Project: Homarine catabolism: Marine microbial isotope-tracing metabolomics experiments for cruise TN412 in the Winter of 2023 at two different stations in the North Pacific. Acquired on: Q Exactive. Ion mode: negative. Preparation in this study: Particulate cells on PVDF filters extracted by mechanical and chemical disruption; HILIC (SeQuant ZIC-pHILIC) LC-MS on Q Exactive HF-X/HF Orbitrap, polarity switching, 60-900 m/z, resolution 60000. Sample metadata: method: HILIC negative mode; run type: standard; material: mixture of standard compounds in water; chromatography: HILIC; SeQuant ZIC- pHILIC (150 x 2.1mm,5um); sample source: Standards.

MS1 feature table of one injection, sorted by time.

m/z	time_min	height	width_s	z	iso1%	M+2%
193.997	10.15	1.2e5	14	-	-	-
135.067	10.17	3.6e5	4	-	-	-
186.078	10.17	3.5e5	8	-	-	-
90.009	10.17	3.4e5	4	-	-	-
202.073	10.17	3.2e5	4	-	-	-
84.019	10.17	3.0e5	4	-	-	-
162.066	10.17	2.9e5	8	-	-	-
189.078	10.17	2.8e5	7	-	-	-
160.062	10.17	2.7e5	6	-	-	-
200.094	10.17	2.7e5	5	-	-	-
173.082	10.17	2.7e5	6	-	-	-
177.078	10.17	2.6e5	7	-	-	-
172.062	10.17	2.5e5	4	-	-	-
146.071	10.17	2.5e5	5	-	-	-
138.066	10.17	2.4e5	7	-	-	-
149.046	10.17	2.4e5	7	-	-	-
184.062	10.17	2.3e5	5	-	-	-
134.071	10.17	2.2e5	5	-	-	-
198.078	10.17	2.1e5	4	-	-	-
187.062	10.17	2.0e5	4	-	-	-
161.046	10.17	2.0e5	7	-	-	-
125.035	10.17	1.9e5	6	-	-	-
100.984	10.17	1.8e5	24	-	-	-
119.024	10.17	1.8e5	8	-	-	-
97.040	10.17	1.8e5	7	-	-	-
111.019	10.17	1.7e5	14	-	-	-
158.046	10.17	1.7e5	6	-	-	-
104.024	10.17	1.7e5	5	-	-	-
225.089	10.17	1.7e5	4	-	-	-
94.003	10.17	1.6e5	5	-	-	-
190.073	10.17	1.5e5	7	-	-	-
216.089	10.17	1.5e5	6	-	-	-
135.055	10.17	1.4e5	5	-	-	-
160.051	10.17	1.4e5	4	-	-	-
178.062	10.17	1.4e5	7	-	-	-
191.093	10.17	1.3e5	6	-	-	-
164.046	10.17	1.3e5	6	-	-	-
113.034	10.17	1.3e5	8	-	-	-
201.078	10.17	1.2e5	5	-	-	-
164.082	10.17	1.2e5	9	-	-	-
117.019	10.17	1.2e5	7	-	-	-
146.035	10.17	1.1e5	8	-	-	-
137.046	10.17	1.1e5	7	-	-	-
183.067	10.17	1.1e5	8	-	-	-
185.083	10.17	1.1e5	11	-	-	-
193.073	10.17	1.1e5	6	-	-	-
203.093	10.17	1.0e5	15	-	-	-
120.019	10.17	9.8e4	14	-	-	-
204.088	10.17	9.6e4	15	-	-	-
139.050	10.17	9.4e4	9	-	-	-
150.030	10.17	9.1e4	18	-	-	-
151.050	10.17	8.8e4	14	-	-	-
112.039	10.17	8.6e4	6	-	-	-
196.062	10.17	8.6e4	5	-	-	-
174.066	10.17	8.4e4	9	-	-	-
169.051	10.17	8.2e4	14	-	-	-
127.050	10.17	8.1e4	21	-	-	-
176.082	10.17	7.8e4	6	-	-	-
138.030	10.17	7.7e4	4	-	-	-
228.089	10.17	7.7e4	9	-	-	-
158.071	10.17	7.2e4	24	-	-	-
93.045	10.17	5.5e4	27	-	-	-
155.035	10.17	5.0e4	28	-	-	-
112.984	10.17	5.0e4	16	-	-	-
255.100	10.17	4.9e4	11	-	-	-
237.089	10.17	4.8e4	6	-	-	-
218.104	10.17	4.4e4	10	-	-	-
128.034	10.17	4.4e4	10	-	-	-
175.999	10.20	6.9e4	18	-	-	-
579.191	10.20	6.9e4	13	-	-	-
242.104	10.20	5.0e4	29	-	-	-
84.027	10.20	4.6e4	6	-	-	-
233.990	10.22	5.8e4	13	-	-	-
80.011	10.22	4.3e4	44	-	-	-
89.013	10.23	1.2e5	25	-	-	-
188.057	10.23	8.4e4	8	-	-	-
76.987	10.23	6.7e4	8	-	-	-
61.027	10.23	6.6e4	16	-	-	-
107.037	10.23	5.9e4	22	-	-	-
200.057	10.23	5.1e4	13	-	-	-
155.017	10.23	4.9e4	15	-	-	-
391.572	10.25	3.5e5	16	2	34	-
262.093	10.25	3.3e5	23	1	16	-
785.153	10.25	1.6e5	12	-	-	-
79.956	10.25	8.2e4	12	-	-	-
423.162	10.25	6.1e4	20	-	-	-
184.007	10.25	5.0e4	60	-	-	-
578.187	10.26	2.8e5	13	-	-	-
322.115	10.26	7.5e4	26	-	-	-
61.036	10.28	6.3e4	49	-	-	-
61.017	10.29	2.2e5	11	-	-	-
459.139	10.29	4.8e4	9	-	-	-
486.158	10.31	1.5e5	11	-	-	-
61.027	10.31	7.1e4	30	-	-	-
786.156	10.31	5.7e4	14	-	-	-
392.574	10.31	4.6e4	11	-	-	-
128.034	10.31	4.0e4	10	-	-	-
304.104	10.34	1.1e5	22	-	-	-
61.004	10.34	6.5e4	9	-	-	-
76.987	10.38	2.2e5	5	-	-	-
165.019	10.38	1.1e5	34	-	-	-
255.099	10.38	4.1e4	13	-	-	-
176.046	10.38	3.9e4	6	-	-	-
122.035	10.40	3.4e5	21	-	-	-
227.045	10.40	2.4e5	18	2	19	-
71.013	10.40	9.5e4	20	-	-	-
116.024	10.41	1.6e5	12	-	-	-
161.082	10.41	9.6e4	12	-	-	-
166.062	10.41	7.8e4	18	-	-	-
140.046	10.41	6.9e4	21	-	-	-
79.029	10.41	6.4e4	22	-	-	-
129.003	10.41	6.3e4	11	-	-	-
94.040	10.41	5.7e4	20	-	-	-
138.030	10.41	5.1e4	12	-	-	-
84.027	10.41	4.7e4	6	-	-	-
147.030	10.41	4.5e4	8	-	-	-
158.035	10.41	4.0e4	8	-	-	-
316.089	10.43	1.4e5	11	-	-	-
61.017	10.45	2.2e5	5	-	-	-
289.070	10.45	1.1e5	10	-	-	-
237.089	10.45	3.9e4	13	-	-	-
72.008	10.46	4.8e4	37	-	-	-
275.075	10.48	8.5e4	11	-	-	-
275.062	10.48	7.9e4	16	-	-	-
212.236	10.48	5.1e4	21	-	-	-
389.130	10.52	5.2e4	7	-	-	-
122.071	10.54	4.4e4	23	-	-	-
95.060	10.54	4.3e4	8	-	-	-
200.057	10.54	4.1e4	19	-	-	-
196.062	10.55	5.5e4	19	-	-	-
152.034	10.55	3.9e4	13	-	-	-
61.115	10.57	1.6e5	11	-	-	-
115.075	10.57	1.4e5	108	-	-	-
137.940	10.57	4.1e4	13	-	-	-
211.277	10.57	4.1e4	11	-	-	-
175.009	10.58	6.4e4	8	-	-	-
76.003	10.58	4.4e4	7	-	-	-
61.001	10.60	2.8e5	3	-	-	-
179.057	10.60	4.3e4	5	-	-	-
190.974	10.63	5.3e4	20	-	-	-
157.011	10.63	4.8e4	15	-	-	-
268.071	10.63	4.1e4	20	-	-	-
122.966	10.66	4.3e4	11	-	-	-
108.019	10.71	2.0e5	15	-	-	-
76.987	10.71	7.9e4	3	-	-	-
115.029	10.71	4.7e4	4	-	-	-
228.089	10.71	4.5e4	5	-	-	-
203.093	10.71	4.4e4	5	-	-	-
100.003	10.71	4.3e4	6	-	-	-
214.081	10.72	1.4e5	13	-	-	-
486.158	10.74	4.9e4	20	-	-	-
149.027	10.75	2.6e5	10	-	-	-
77.005	10.75	1.1e5	10	-	-	-
240.034	10.77	3.9e4	7	-	-	-
116.071	10.78	2.8e5	8	-	-	-
117.019	10.78	5.0e4	53	-	-	-
182.043	10.80	9.1e4	11	-	-	-
421.194	10.80	8.8e4	6	-	-	-
371.137	10.80	7.0e4	9	-	-	-
279.095	10.80	6.5e4	10	-	-	-
268.104	10.80	5.5e4	16	-	-	-
200.041	10.81	9.6e4	9	-	-	-
206.103	10.81	5.4e4	13	-	-	-
342.140	10.81	4.4e4	4	-	-	-
221.051	10.83	9.8e4	10	-	-	-
72.008	10.83	4.0e4	8	-	-	-
61.002	10.87	2.0e5	5	-	-	-
217.048	10.87	1.8e5	11	-	-	-
214.080	10.87	1.6e5	163	-	-	-
203.053	10.87	7.4e4	11	-	-	-
157.015	10.89	2.8e5	426	-	-	-
61.017	10.89	2.5e5	5	-	-	-
244.067	10.89	2.0e5	10	-	-	-
88.039	10.89	1.5e5	10	-	-	-
219.045	10.89	8.4e4	13	-	-	-
80.916	10.89	8.0e4	13	-	-	-
150.030	10.89	7.6e4	10	-	-	-
108.038	10.89	5.1e4	5	-	-	-
142.040	10.89	5.1e4	12	-	-	-
174.067	10.89	4.8e4	28	-	-	-
123.019	10.89	4.6e4	32	-	-	-
146.054	10.89	4.4e4	17	-	-	-
204.089	10.89	4.4e4	8	-	-	-
112.998	10.89	4.0e4	12	-	-	-
203.093	10.89	3.9e4	12	-	-	-
61.115	10.90	1.5e5	34	-	-	-
61.027	10.90	7.0e4	18	-	-	-
171.516	10.90	6.4e4	8	-	-	-
243.034	10.90	5.0e4	7	-	-	-
212.876	10.90	4.0e4	12	-	-	-
80.011	10.90	3.9e4	5	-	-	-
212.236	10.92	4.7e4	10	-	-	-
61.017	10.95	3.6e5	10	-	-	-
148.112	10.95	4.6e4	76	-	-	-
366.022	10.96	9.0e4	5	-	-	-
384.020	10.96	7.2e4	9	-	-	-
107.037	10.98	5.2e4	15	-	-	-
158.046	10.98	4.7e4	26	-	-	-
148.062	10.98	4.3e4	14	-	-	-
78.918	11.01	5.1e4	26	-	-	-
95.975	11.04	1.0e5	43	-	-	-
256.946	11.04	3.9e4	13	-	-	-
148.961	11.07	1.2e5	27	-	-	-
151.062	11.07	5.1e4	8	-	-	-
188.954	11.07	4.5e4	6	-	-	-
140.046	11.07	4.2e4	14	-	-	-
178.061	11.07	4.2e4	14	-	-	-
117.045	11.07	4.0e4	12	-	-	-
142.962	11.09	3.9e4	8	-	-	-
192.972	11.09	3.9e4	15	-	-	-
61.036	11.12	6.7e4	59	-	-	-
61.027	11.12	6.2e4	6	-	-	-
80.011	11.12	4.3e4	7	-	-	-
116.927	11.13	3.3e5	26	-	-	-
238.948	11.15	4.0e4	13	-	-	-
158.072	11.16	4.7e4	18	-	-	-
125.005	11.16	4.2e4	7	-	-	-
61.017	11.18	2.8e5	7	-	-	-
96.984	11.18	4.7e4	81	-	-	-
115.075	11.19	1.4e5	40	-	-	-
76.990	11.21	2.3e5	79	-	-	-
95.979	11.21	2.1e5	130	-	-	-
257.034	11.21	1.1e5	11	-	-	-
125.006	11.21	6.6e4	8	-	-	-
156.056	11.21	5.2e4	15	-	-	-
79.956	11.22	2.3e5	15	-	-	-
96.008	11.22	6.0e4	28	-	-	-
76.987	11.24	1.3e5	4	-	-	-
163.987	11.24	1.1e5	14	-	-	-
152.970	11.24	6.8e4	18	-	-	-
151.039	11.24	4.0e4	25	-	-	-
228.089	11.25	4.0e4	19	-	-	-
116.927	11.27	3.2e5	197	-	-	-
271.004	11.27	7.5e4	8	-	-	-
221.978	11.27	7.4e4	13	-	-	-
211.912	11.27	6.0e4	33	-	-	-
163.999	11.27	4.7e4	14	-	-	-
61.017	11.29	3.3e5	6	-	-	-
154.947	11.29	1.3e5	46	-	-	-
181.997	11.29	5.6e4	15	-	-	-
169.098	11.29	4.3e4	10	-	-	-
212.235	11.30	4.2e4	21	-	-	-
194.905	11.35	1.2e5	46	-	-	-
61.027	11.35	5.8e4	7	-	-	-
196.062	11.35	4.4e4	11	-	-	-
78.966	11.35	4.2e4	112	-	-	-
69.008	11.36	1.1e5	18	-	-	-
164.046	11.36	6.3e4	9	-	-	-
191.057	11.36	4.5e4	12	-	-	-
66.008	11.38	3.0e5	11	-	-	-
76.987	11.38	1.7e5	4	-	-	-
146.071	11.38	1.5e5	12	-	-	-
134.071	11.38	1.3e5	10	-	-	-
84.019	11.38	9.0e4	13	-	-	-
139.050	11.38	5.3e4	19	-	-	-
84.027	11.38	5.2e4	7	-	-	-
138.030	11.38	4.9e4	22	-	-	-
132.019	11.38	4.1e4	6	-	-	-
179.057	11.38	3.9e4	8	-	-	-
135.067	11.39	7.6e4	10	-	-	-
113.034	11.39	6.9e4	15	-	-	-
151.050	11.39	4.1e4	9	-	-	-
272.924	11.39	4.0e4	10	-	-	-
228.089	11.41	4.6e4	11	-	-	-
230.105	11.41	4.1e4	7	-	-	-
213.074	11.42	1.7e5	5	-	-	-
61.027	11.42	6.1e4	25	-	-	-
141.066	11.42	3.9e4	11	-	-	-
107.043	11.44	3.2e5	12	-	-	-
150.066	11.44	2.8e5	13	-	-	-
186.078	11.44	2.0e5	12	-	-	-
144.056	11.44	2.0e5	8	-	-	-
93.008	11.44	1.9e5	13	-	-	-
172.062	11.44	1.7e5	11	-	-	-
162.066	11.44	1.7e5	14	-	-	-
175.062	11.44	1.6e5	14	-	-	-
138.066	11.44	1.6e5	14	-	-	-
116.024	11.44	1.4e5	11	-	-	-
187.062	11.44	1.3e5	17	-	-	-
177.077	11.44	1.3e5	15	-	-	-
173.046	11.44	1.1e5	6	-	-	-
133.040	11.44	1.1e5	18	-	-	-
89.013	11.44	1.1e5	14	-	-	-
202.073	11.44	1.1e5	11	-	-	-
160.051	11.44	1.0e5	12	-	-	-
198.078	11.44	1.0e5	19	-	-	-
185.083	11.44	9.9e4	8	-	-	-
161.046	11.44	9.8e4	12	-	-	-
119.060	11.44	9.7e4	10	-	-	-
160.062	11.44	9.0e4	10	-	-	-
146.035	11.44	8.8e4	13	-	-	-
216.089	11.44	8.6e4	15	-	-	-
158.046	11.44	8.6e4	7	-	-	-
210.078	11.44	7.9e4	8	-	-	-
119.024	11.44	7.9e4	10	-	-	-
201.078	11.44	7.6e4	10	-	-	-
151.062	11.44	7.3e4	7	-	-	-
120.019	11.44	6.5e4	32	-	-	-
117.019	11.44	6.5e4	4	-	-	-
142.040	11.44	6.2e4	8	-	-	-
115.029	11.44	5.9e4	8	-	-	-
137.046	11.44	5.4e4	9	-	-	-
212.017	11.44	5.2e4	141	-	-	-
143.035	11.44	5.1e4	7	-	-	-
188.057	11.44	4.9e4	25	-	-	-
79.029	11.44	4.8e4	18	-	-	-
93.045	11.44	4.6e4	37	-	-	-
146.054	11.44	4.5e4	8	-	-	-
193.073	11.44	4.4e4	10	-	-	-
135.030	11.44	4.3e4	5	-	-	-
243.100	11.44	4.2e4	6	-	-	-
107.024	11.46	2.4e5	11	-	-	-
122.035	11.46	2.3e5	14	-	-	-
65.997	11.46	2.0e5	18	-	-	-
139.960	11.46	2.0e5	4	-	-	-
162.078	11.46	9.1e4	6	-	-	-
152.046	11.46	8.2e4	23	-	-	-
198.956	11.46	6.9e4	63	-	-	-
164.082	11.46	6.4e4	18	-	-	-
127.050	11.46	5.5e4	31	-	-	-
94.003	11.46	5.3e4	19	-	-	-
112.039	11.46	4.6e4	25	-	-	-
84.044	11.46	4.0e4	9	-	-	-
116.034	11.46	4.0e4	6	-	-	-
158.071	11.47	6.3e4	10	-	-	-
256.946	11.47	5.5e4	28	-	-	-
257.034	11.49	1.5e5	10	-	-	-
172.976	11.49	1.2e5	38	-	-	-
238.949	11.50	5.3e4	26	-	-	-
140.460	11.52	5.4e4	6	-	-	-
214.933	11.52	4.4e4	16	-	-	-
134.960	11.53	1.1e5	50	-	-	-
61.002	11.55	1.5e5	5	-	-	-
169.098	11.55	4.8e4	38	-	-	-
79.956	11.56	2.9e5	10	-	-	-
138.952	11.56	2.0e5	10	-	-	-
302.911	11.56	1.3e5	10	-	-	-
174.974	11.56	3.9e4	16	-	-	-
280.929	11.58	2.7e5	10	-	-	-
171.932	11.58	2.3e5	9	-	-	-
106.980	11.58	4.3e4	6	-	-	-
140.958	11.59	2.2e5	9	-	-	-
61.017	11.59	2.1e5	6	-	-	-
61.027	11.59	6.0e4	7	-	-	-
282.925	11.59	5.5e4	11	-	-	-
95.060	11.61	6.0e4	35	-	-	-
110.024	11.61	4.0e4	31	-	-	-
122.035	11.62	2.8e5	6	-	-	-
98.006	11.62	2.1e5	12	-	-	-
117.045	11.62	5.8e4	21	-	-	-
210.078	11.62	5.5e4	28	-	-	-
156.056	11.62	5.0e4	18	-	-	-
123.019	11.62	4.6e4	21	-	-	-
196.062	11.62	4.3e4	6	-	-	-
84.027	11.62	4.0e4	9	-	-	-
151.062	11.62	4.0e4	6	-	-	-
228.081	11.66	1.6e5	12	1	24	-
157.061	11.66	1.1e5	8	-	-	-
118.050	11.67	2.3e5	15	-	-	-
158.030	11.67	6.3e4	16	-	-	-
61.027	11.69	7.3e4	9	-	-	-
188.954	11.72	3.9e4	30	-	-	-
188.094	11.73	4.1e4	10	-	-	-
107.037	11.73	4.0e4	6	-	-	-
211.912	11.76	6.1e4	14	-	-	-
235.031	11.81	4.8e4	19	-	-	-
228.089	11.81	4.7e4	18	-	-	-
151.039	11.81	4.5e4	26	-	-	-
174.940	11.83	5.4e4	22	-	-	-
272.924	11.83	3.9e4	19	-	-	-
212.235	11.84	4.8e4	14	-	-	-
283.630	11.84	3.9e4	88	-	-	-
87.044	11.87	2.1e5	44	-	-	-
293.045	11.89	6.7e4	16	-	-	-
61.027	11.89	5.6e4	10	-	-	-
69.008	11.92	1.3e5	12	-	-	-
214.933	11.92	4.6e4	19	-	-	-
169.051	11.92	3.9e4	10	-	-	-
66.008	11.94	3.4e5	10	-	-	-
65.997	11.94	2.8e5	10	-	-	-
108.019	11.94	1.9e5	14	-	-	-
84.019	11.94	1.3e5	8	-	-	-
135.067	11.94	7.7e4	11	-	-	-
151.062	11.94	6.7e4	19	-	-	-
127.050	11.94	6.6e4	15	-	-	-
94.004	11.94	6.1e4	10	-	-	-
191.057	11.94	6.0e4	12	-	-	-
191.975	11.94	5.9e4	27	-	-	-
193.073	11.94	5.6e4	13	-	-	-
178.062	11.94	5.5e4	20	-	-	-
76.003	11.94	4.9e4	11	-	-	-
121.059	11.94	4.2e4	9	-	-	-
204.088	11.94	4.0e4	22	-	-	-
148.112	11.95	5.0e4	59	-	-	-
76.987	11.98	1.4e5	8	-	-	-
141.001	11.98	9.5e4	27	-	-	-
123.019	11.98	6.7e4	8	-	-	-
146.054	11.98	5.6e4	29	-	-	-
158.046	11.98	5.3e4	8	-	-	-
143.035	11.98	5.1e4	7	-	-	-
